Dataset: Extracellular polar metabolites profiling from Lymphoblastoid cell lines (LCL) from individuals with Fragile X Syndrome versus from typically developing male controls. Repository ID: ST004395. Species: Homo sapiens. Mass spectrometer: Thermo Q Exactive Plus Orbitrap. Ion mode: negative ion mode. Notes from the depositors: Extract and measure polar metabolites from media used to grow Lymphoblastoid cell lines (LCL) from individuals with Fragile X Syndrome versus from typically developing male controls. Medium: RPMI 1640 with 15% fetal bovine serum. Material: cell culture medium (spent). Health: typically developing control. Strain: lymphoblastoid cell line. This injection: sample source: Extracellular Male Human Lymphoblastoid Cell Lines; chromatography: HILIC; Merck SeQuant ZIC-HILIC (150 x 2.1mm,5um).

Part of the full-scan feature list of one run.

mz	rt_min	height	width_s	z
162.078	7.64	1.3e5	6	-
161.082	7.64	1.3e5	9	-
158.071	7.64	1.2e5	6	-
150.886	7.64	1.2e5	16	-
280.997	7.64	1.2e5	15	-
255.100	7.64	1.2e5	5	-
188.057	7.64	1.1e5	9	-
142.040	7.64	1.1e5	6	-
158.081	7.64	1.1e5	34	-
229.084	7.64	1.1e5	6	-
174.078	7.64	1.1e5	6	-
112.922	7.64	1.0e5	17	-
152.883	7.64	1.0e5	20	-
200.057	7.64	9.4e4	6	-
224.094	7.64	8.9e4	5	-
144.066	7.64	8.4e4	14	-
138.066	7.64	8.4e4	7	-
271.095	7.64	8.2e4	4	-
252.100	7.64	7.9e4	4	-
267.100	7.64	7.0e4	6	-
344.979	7.64	7.0e4	22	-
348.927	7.64	6.9e4	14	-
346.879	7.64	6.7e4	12	-
239.069	7.64	6.4e4	6	-
281.116	7.64	6.2e4	6	-
281.107	7.64	6.1e4	9	-
222.078	7.64	6.1e4	4	-
366.886	7.64	6.1e4	12	-
280.096	7.64	5.8e4	4	-
227.069	7.64	5.7e4	6	-
240.871	7.64	5.4e4	13	-
266.116	7.64	5.3e4	6	-
97.930	7.64	5.3e4	7	-
270.111	7.64	5.3e4	6	-
234.099	7.64	5.1e4	4	-
399.131	7.64	5.0e4	13	-
229.073	7.64	4.8e4	4	-
266.804	7.64	8.1e4	9	-
377.086	7.64	4.9e4	19	-
157.907	7.66	4.4e5	17	-
344.928	7.66	3.8e5	14	-
228.064	7.66	2.8e5	16	-
342.927	7.66	2.6e5	16	-
340.927	7.66	2.2e5	14	-
170.828	7.66	2.2e5	20	-
88.003	7.66	2.2e5	20	-
169.830	7.66	2.1e5	19	-
160.061	7.66	2.0e5	13	-
183.075	7.66	1.3e5	14	-
268.801	7.66	1.3e5	13	-
159.905	7.66	1.1e5	14	-
242.104	7.66	8.5e4	12	-
134.902	7.66	8.2e4	9	-
144.991	7.66	8.1e4	13	-
260.114	7.66	7.5e4	7	-
270.798	7.66	7.3e4	14	-
475.111	7.66	6.6e4	12	-
276.057	7.66	6.2e4	14	-
273.111	7.66	5.9e4	4	-
287.050	7.66	5.9e4	13	-
284.775	7.66	5.5e4	4	-
305.952	7.66	5.2e4	14	-
261.134	7.66	4.9e4	17	-
326.065	7.67	3.9e5	7	1
250.093	7.67	3.5e5	7	1
239.115	7.67	4.6e4	12	-
319.007	7.69	4.1e5	9	1
338.929	7.69	2.5e5	14	-
277.051	7.69	2.5e5	13	1
368.124	7.69	2.2e5	16	-
318.010	7.69	1.2e5	8	-
344.913	7.69	1.0e5	3	-
263.089	7.69	8.2e4	7	-
473.095	7.69	6.0e4	6	-
169.833	7.71	3.0e5	6	-
236.799	7.71	2.3e5	4	-
342.912	7.71	2.2e5	6	-
230.801	7.71	2.0e5	4	-
171.831	7.71	2.0e5	27	-
336.914	7.71	1.8e5	5	-
234.803	7.71	1.7e5	5	-
340.911	7.71	1.7e5	5	-
338.912	7.71	1.6e5	5	-
339.913	7.71	1.4e5	7	-
228.803	7.71	1.4e5	6	-
239.077	7.71	1.3e5	23	-
231.803	7.71	1.3e5	5	-
108.055	7.71	1.1e5	9	-
234.797	7.71	9.5e4	4	-
152.871	7.71	8.7e4	6	-
232.084	7.71	8.5e4	13	-
238.801	7.71	8.0e4	7	-
238.796	7.71	7.7e4	4	-
230.067	7.71	6.9e4	13	-
233.803	7.71	6.8e4	4	-
346.912	7.71	5.0e4	3	-
341.912	7.72	1.1e5	6	-
232.801	7.72	8.6e4	9	-
344.914	7.72	7.0e4	4	-
197.807	7.74	4.8e5	12	-
195.810	7.74	4.3e5	34	-
85.028	7.74	4.0e5	7	-
154.868	7.74	2.6e5	7	-
199.804	7.74	2.3e5	13	-
204.800	7.74	1.8e5	12	-
157.862	7.74	1.5e5	7	-
156.865	7.74	1.4e5	9	-
244.985	7.74	8.9e4	7	-
151.025	7.74	7.1e4	14	-
248.973	7.74	5.7e4	4	-
177.077	7.76	3.4e5	19	-
201.077	7.76	2.4e5	6	-
228.089	7.76	2.2e5	3	-
243.100	7.76	1.8e5	4	-
128.870	7.76	1.7e5	4	-
230.104	7.76	1.5e5	4	-
237.089	7.76	1.3e5	7	-
239.105	7.76	1.3e5	4	-
229.084	7.76	1.3e5	3	-
241.084	7.76	1.3e5	4	-
89.026	7.76	1.2e5	6	-
130.867	7.76	1.2e5	6	-
178.050	7.76	1.1e5	37	-
260.980	7.76	1.0e5	14	-
223.073	7.76	1.0e5	4	-
251.105	7.76	8.8e4	7	-
257.116	7.76	8.8e4	4	-
227.104	7.76	8.7e4	7	-
244.083	7.76	8.6e4	4	-
240.089	7.76	8.6e4	4	-
253.084	7.76	8.1e4	7	-
282.111	7.76	7.8e4	4	-
253.121	7.76	7.4e4	4	-
222.078	7.76	7.2e4	4	-
144.991	7.76	7.1e4	14	-
280.096	7.76	6.3e4	4	-
247.920	7.76	6.1e4	6	-
238.084	7.76	6.1e4	4	-
266.116	7.76	6.1e4	4	-
366.058	7.76	5.7e4	6	-
246.099	7.76	5.7e4	7	-
273.111	7.76	5.7e4	4	-
294.111	7.76	5.5e4	4	-
226.109	7.76	5.3e4	6	-
231.088	7.76	5.3e4	4	-
285.111	7.76	5.0e4	4	-
234.100	7.76	5.0e4	4	-
254.105	7.76	4.9e4	4	-
293.010	7.78	2.6e5	12	-
187.097	7.78	1.5e5	43	-
180.988	7.78	1.4e5	34	-
298.070	7.78	1.3e5	6	1
74.992	7.78	1.3e5	23	-
295.007	7.78	1.1e5	13	-
255.822	7.78	8.9e4	3	-
245.924	7.78	7.2e4	5	-
257.819	7.78	6.4e4	4	-
229.002	7.78	4.9e4	10	-
303.921	7.81	6.7e4	4	-
339.898	7.81	5.5e4	5	-
341.895	7.81	5.4e4	4	-
110.999	7.81	5.2e4	7	-
305.918	7.81	4.9e4	6	-
397.116	7.81	6.7e4	17	1
132.867	7.83	2.1e5	16	-
135.044	7.83	2.0e5	53	-
246.922	7.83	1.9e5	7	-
171.102	7.83	1.4e5	33	-
258.982	7.83	1.2e5	10	-
82.953	7.83	1.2e5	47	-
105.988	7.83	1.1e5	30	-
185.154	7.83	9.8e4	19	-
127.002	7.83	8.1e4	6	-
108.044	7.83	7.7e4	10	-
92.928	7.83	7.6e4	7	-
164.071	7.83	7.1e4	14	-
230.986	7.83	6.4e4	33	-
127.050	7.83	6.2e4	9	-
111.007	7.86	3.4e5	7	-
90.932	7.86	2.3e5	19	-
96.976	7.86	2.1e5	13	-
178.902	7.86	1.5e5	31	-
205.159	7.86	1.5e5	30	-
144.066	7.86	1.4e5	11	-
103.039	7.86	1.4e5	13	-
248.919	7.86	1.3e5	6	-
200.053	7.86	1.1e5	9	-
128.071	7.86	1.0e5	17	-
195.905	7.86	9.6e4	11	-
141.003	7.86	8.2e4	6	-
111.044	7.86	6.8e4	6	-
277.074	7.86	5.9e4	21	-
302.073	7.86	5.8e4	10	-
191.980	7.88	5.7e4	6	-
231.006	7.88	5.4e4	16	-
269.249	7.88	4.6e4	16	-
259.091	7.88	1.6e5	9	1
296.966	7.88	9.9e4	27	-
293.029	7.88	6.5e4	10	-
482.999	7.90	2.1e5	25	-
